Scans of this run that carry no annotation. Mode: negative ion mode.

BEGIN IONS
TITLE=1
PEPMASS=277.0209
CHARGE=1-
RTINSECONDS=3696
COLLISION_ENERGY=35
197.0995 999
258.1738 120
END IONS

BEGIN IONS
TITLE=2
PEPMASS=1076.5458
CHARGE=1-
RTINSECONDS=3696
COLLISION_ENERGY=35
306.2679 171
373.9628 55
489.4837 272
682.1785 130
689.4046 54
700.4514 763
703.4541 43
715.5558 114
733.3895 153
735.8630 96
738.4583 93
823.4395 56
867.6823 137
903.2946 405
911.4097 520
914.0477 82
967.3599 127
1014.7931 202
1032.5243 148
1036.2681 125
1039.9810 120
1058.5942 999
END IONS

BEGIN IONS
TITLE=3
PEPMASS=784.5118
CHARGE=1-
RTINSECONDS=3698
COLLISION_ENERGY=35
281.3015 51
417.2844 152
435.4283 42
697.5165 999
END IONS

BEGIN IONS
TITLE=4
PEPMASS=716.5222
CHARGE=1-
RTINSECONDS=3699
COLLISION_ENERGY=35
255.2680 330
281.2632 999
452.5354 202
478.4290 76
566.3642 42
END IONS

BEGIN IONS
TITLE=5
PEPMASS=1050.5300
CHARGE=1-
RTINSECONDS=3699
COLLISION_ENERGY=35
374.3580 173
489.5053 58
656.4111 88
674.5300 164
693.0051 47
693.6594 60
715.3373 49
733.5779 97
790.5133 40
803.8237 49
841.6155 41
885.5343 225
918.5942 266
988.4567 42
1008.1180 48
1009.8809 64
1019.1007 68
1028.5593 40
1032.5745 999
1033.5096 72
END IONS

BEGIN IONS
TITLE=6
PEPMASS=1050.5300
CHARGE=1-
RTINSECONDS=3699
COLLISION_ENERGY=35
358.4234 105
374.0831 136
375.2289 87
490.5693 85
675.5143 200
716.6202 77
734.4215 93
774.5867 103
790.5740 67
791.4785 84
841.2920 73
858.5060 73
885.8799 75
886.6429 70
918.4281 148
919.6157 229
989.5801 97
1011.2222 78
1016.3676 76
1032.5557 529
1033.5552 999
1034.6548 91
END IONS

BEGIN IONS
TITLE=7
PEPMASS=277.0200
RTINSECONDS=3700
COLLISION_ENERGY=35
197.0333 999
258.1623 149
259.2574 80
END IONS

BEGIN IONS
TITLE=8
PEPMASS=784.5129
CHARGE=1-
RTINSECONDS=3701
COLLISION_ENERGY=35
281.3277 54
417.3094 102
435.4391 43
696.4464 75
697.4279 999
END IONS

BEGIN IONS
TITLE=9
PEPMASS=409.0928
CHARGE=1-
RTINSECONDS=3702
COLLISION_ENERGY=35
174.9917 999
233.0353 482
337.0566 50
341.1193 44
345.9194 74
363.1040 115
372.1611 149
373.2414 129
391.2465 139
END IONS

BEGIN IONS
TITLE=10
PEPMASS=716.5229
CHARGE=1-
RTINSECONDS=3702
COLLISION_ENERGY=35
269.1633 350
366.0354 201
434.2908 535
439.4541 431
440.4975 440
452.4056 760
459.4234 306
478.4811 528
534.4354 223
579.6157 626
604.0770 298
612.8554 486
628.1384 209
636.2261 282
651.7739 329
667.9191 709
670.3404 460
672.6474 583
676.2222 281
677.8074 390
680.2957 999
694.6569 817
END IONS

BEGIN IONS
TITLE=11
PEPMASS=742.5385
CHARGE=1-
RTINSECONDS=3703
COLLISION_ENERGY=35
279.3295 96
281.2781 999
478.4308 128
END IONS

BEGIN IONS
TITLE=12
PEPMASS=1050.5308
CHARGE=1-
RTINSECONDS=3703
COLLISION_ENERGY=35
374.2137 126
489.3245 92
674.3671 250
733.4103 106
790.2117 44
841.2567 59
885.3042 162
918.5020 192
1006.4948 54
1008.6014 50
1014.6642 59
1032.4646 999
1033.4928 41
END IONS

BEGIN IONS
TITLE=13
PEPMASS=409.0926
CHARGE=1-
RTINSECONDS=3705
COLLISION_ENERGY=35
174.9385 999
233.0641 415
312.8354 58
373.2897 111
389.3698 45
END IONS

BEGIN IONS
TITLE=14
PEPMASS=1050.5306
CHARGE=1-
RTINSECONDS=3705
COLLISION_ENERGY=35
374.2621 142
489.3025 41
539.3804 62
674.4972 106
733.4435 131
790.4778 68
804.4866 50
841.5286 61
867.6438 50
876.4855 43
885.2838 205
918.5215 330
988.7042 104
1015.2214 44
1032.4436 999
1033.5652 185
END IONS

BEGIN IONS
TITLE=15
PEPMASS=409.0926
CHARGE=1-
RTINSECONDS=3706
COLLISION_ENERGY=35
174.9819 999
175.9811 489
183.1870 74
184.1389 50
232.9948 127
234.1358 297
297.3206 182
305.0813 77
328.2521 69
353.7975 75
364.1004 95
366.7059 74
367.3665 60
372.2225 345
373.0830 164
374.0172 288
391.8315 175
392.4785 45
END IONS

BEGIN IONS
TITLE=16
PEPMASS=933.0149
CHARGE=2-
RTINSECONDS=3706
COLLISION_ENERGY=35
626.4049 92
643.4626 214
644.3574 85
717.5612 145
726.6564 999
739.0026 112
771.6771 143
772.5859 91
828.8123 86
829.8552 86
842.3799 78
848.2957 73
850.2426 170
892.5936 359
912.1312 122
915.3129 207
916.0590 112
1076.4020 191
1112.8665 55
1204.0364 55
1222.6926 175
1392.4865 62
END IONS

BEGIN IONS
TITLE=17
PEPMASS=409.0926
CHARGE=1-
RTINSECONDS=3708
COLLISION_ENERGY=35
174.9032 999
233.0976 344
372.2391 49
373.2895 48
390.9627 84
END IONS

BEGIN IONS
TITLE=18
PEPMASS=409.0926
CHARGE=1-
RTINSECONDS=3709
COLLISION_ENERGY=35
174.8364 999
176.0273 550
195.0235 47
233.2441 366
234.1466 451
290.0355 61
291.9687 41
363.4435 106
364.2682 116
366.0149 75
372.2390 295
373.3447 213
374.1269 280
374.8660 79
386.8873 63
391.2237 265
392.2048 410
END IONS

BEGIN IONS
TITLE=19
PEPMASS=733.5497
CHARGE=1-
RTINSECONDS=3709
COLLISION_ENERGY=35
646.3330 49
673.6145 822
674.5706 999
END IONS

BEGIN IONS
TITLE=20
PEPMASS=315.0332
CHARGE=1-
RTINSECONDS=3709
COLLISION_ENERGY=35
235.0807 999
297.2694 53
END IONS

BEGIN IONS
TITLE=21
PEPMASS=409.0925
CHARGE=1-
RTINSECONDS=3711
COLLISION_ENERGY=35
174.9953 999
175.9292 333
233.0690 192
234.1332 229
330.3565 47
364.2755 41
366.3066 204
372.2652 317
373.3861 186
374.2032 78
375.1727 46
383.7761 56
391.3755 112
392.1596 160
403.3468 50
END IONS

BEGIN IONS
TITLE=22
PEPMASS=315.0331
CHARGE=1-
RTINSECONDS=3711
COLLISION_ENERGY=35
235.0847 999
END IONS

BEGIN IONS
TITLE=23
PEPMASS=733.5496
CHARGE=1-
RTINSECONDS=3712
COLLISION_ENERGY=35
673.6204 999
674.6570 987
END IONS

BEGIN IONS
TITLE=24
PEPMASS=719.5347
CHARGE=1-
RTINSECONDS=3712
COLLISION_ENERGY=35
659.5952 999
679.3325 52
683.0888 43
700.9064 50
END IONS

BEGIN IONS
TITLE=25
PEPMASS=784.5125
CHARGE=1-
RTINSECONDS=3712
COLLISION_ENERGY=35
282.3355 51
417.2941 195
697.4771 999
698.4490 855
767.1337 60
END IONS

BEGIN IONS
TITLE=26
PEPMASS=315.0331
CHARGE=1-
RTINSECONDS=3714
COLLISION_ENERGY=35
235.0654 999
END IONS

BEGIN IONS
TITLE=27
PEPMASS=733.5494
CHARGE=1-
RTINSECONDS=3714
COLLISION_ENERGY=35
673.6147 694
674.6968 999
END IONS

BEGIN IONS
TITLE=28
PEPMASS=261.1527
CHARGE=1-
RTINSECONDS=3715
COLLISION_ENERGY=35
243.1238 999
END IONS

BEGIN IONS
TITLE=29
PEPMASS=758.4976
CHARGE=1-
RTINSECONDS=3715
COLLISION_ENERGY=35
391.1738 277
396.2615 42
409.3885 87
415.0938 67
551.4009 62
635.2205 45
671.4160 999
711.5571 63
END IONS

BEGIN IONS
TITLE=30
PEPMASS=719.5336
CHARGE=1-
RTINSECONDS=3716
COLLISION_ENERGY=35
659.0495 49
659.7250 999
701.0082 41
END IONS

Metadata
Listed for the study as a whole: food metagenome, blank sample
Instrument: LTQ-FT (Thermo Fisher Scientific)
This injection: food: Cheeses (processed); organism: food metagenome
Project: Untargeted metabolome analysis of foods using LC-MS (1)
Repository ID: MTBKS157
